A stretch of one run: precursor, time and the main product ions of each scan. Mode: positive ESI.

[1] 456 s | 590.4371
291.2373 1.000
247.2103 0.937
133.0887 0.815
573.4091 0.357
89.0620 0.344
177.1159 0.332
165.0945 0.315
121.0669 0.273
292.2411 0.216
248.2141 0.202
447.2673 0.198
590.4370 0.169
147.0831 0.144
574.4114 0.135

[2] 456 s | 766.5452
133.0888 1.000
291.2378 0.972
766.5444 0.797
247.2107 0.691
177.1158 0.447
89.0622 0.343
749.5178 0.330
292.2411 0.207
165.0945 0.167
248.2139 0.153
750.5199 0.150
335.2643 0.149
273.2269 0.123
147.0838 0.119

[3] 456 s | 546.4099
247.2104 1.000
291.2376 0.938
133.0886 0.678
165.0943 0.407
403.2405 0.362
121.0671 0.346
89.0622 0.294
529.3833 0.279
177.1161 0.264
292.2405 0.227
248.2141 0.195
147.0837 0.170
209.1211 0.162
335.2645 0.104

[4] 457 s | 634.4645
291.2378 1.000
247.2110 0.950
133.0889 0.875
617.4379 0.381
177.1165 0.379
89.0623 0.370
634.4638 0.315
165.0949 0.279
121.0676 0.228
292.2415 0.225
147.0835 0.177
248.2142 0.174
618.4409 0.149
491.2935 0.145

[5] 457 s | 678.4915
291.2376 1.000
133.0889 0.902
247.2108 0.833
678.4920 0.469
177.1159 0.438
661.4655 0.350
89.0622 0.339
165.0944 0.226
292.2408 0.208
147.0836 0.167
121.0676 0.152
248.2144 0.147
662.4688 0.147
335.2647 0.139

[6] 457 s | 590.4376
291.2377 1.000
247.2109 0.942
133.0887 0.832
573.4102 0.367
177.1161 0.350
165.0944 0.316
89.0623 0.315
121.0673 0.287
447.2673 0.224
292.2413 0.220
248.2140 0.199
147.0836 0.172
590.4373 0.172
209.1211 0.156

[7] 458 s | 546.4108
247.2109 1.000
291.2377 0.882
133.0887 0.681
165.0948 0.409
121.0675 0.352
403.2404 0.331
89.0619 0.322
177.1164 0.277
529.3840 0.273
248.2140 0.198
292.2411 0.189
147.0837 0.187
209.1215 0.186
530.3870 0.106

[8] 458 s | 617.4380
247.2108 1.000
291.2375 0.769
133.0884 0.594
89.0620 0.381
177.1163 0.250
540.0151 0.249
165.0946 0.233
121.0676 0.202
147.0827 0.186
292.2400 0.174
248.2145 0.168
209.1233 0.109
149.0991 0.107
477.9987 0.101

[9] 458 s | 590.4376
247.2106 1.000
291.2377 0.960
133.0888 0.841
89.0622 0.382
165.0945 0.353
177.1158 0.330
573.4105 0.323
121.0671 0.293
447.2677 0.224
292.2411 0.222
147.0831 0.198
248.2141 0.188
590.4374 0.167
209.1216 0.157

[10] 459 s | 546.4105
247.2105 1.000
291.2379 0.893
133.0887 0.697
165.0945 0.412
121.0672 0.395
89.0619 0.326
403.2405 0.308
529.3840 0.264
177.1159 0.261
209.1212 0.198
147.0834 0.192
292.2407 0.191
248.2138 0.184
530.3867 0.091

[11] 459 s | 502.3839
247.2109 1.000
291.2375 0.696
121.0675 0.623
133.0888 0.559
165.0945 0.541
359.2135 0.467
89.0621 0.293
209.1215 0.238
177.1160 0.212
147.0839 0.211
248.2142 0.182
292.2411 0.171
485.3572 0.167
360.2175 0.087

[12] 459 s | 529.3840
247.2103 1.000
291.2370 0.552
121.0674 0.526
133.0889 0.409
165.0949 0.350
89.0624 0.299
147.0835 0.201
248.2145 0.184
177.1166 0.156
292.2405 0.116
163.1158 0.108
209.1214 0.096
135.0834 0.092
149.0990 0.077

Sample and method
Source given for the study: food metagenome
MS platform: maXis
Method: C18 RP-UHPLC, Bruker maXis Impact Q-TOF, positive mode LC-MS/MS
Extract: ethanol
Material: food and beverage
Study: Global Foodomics dataset 3500
Repository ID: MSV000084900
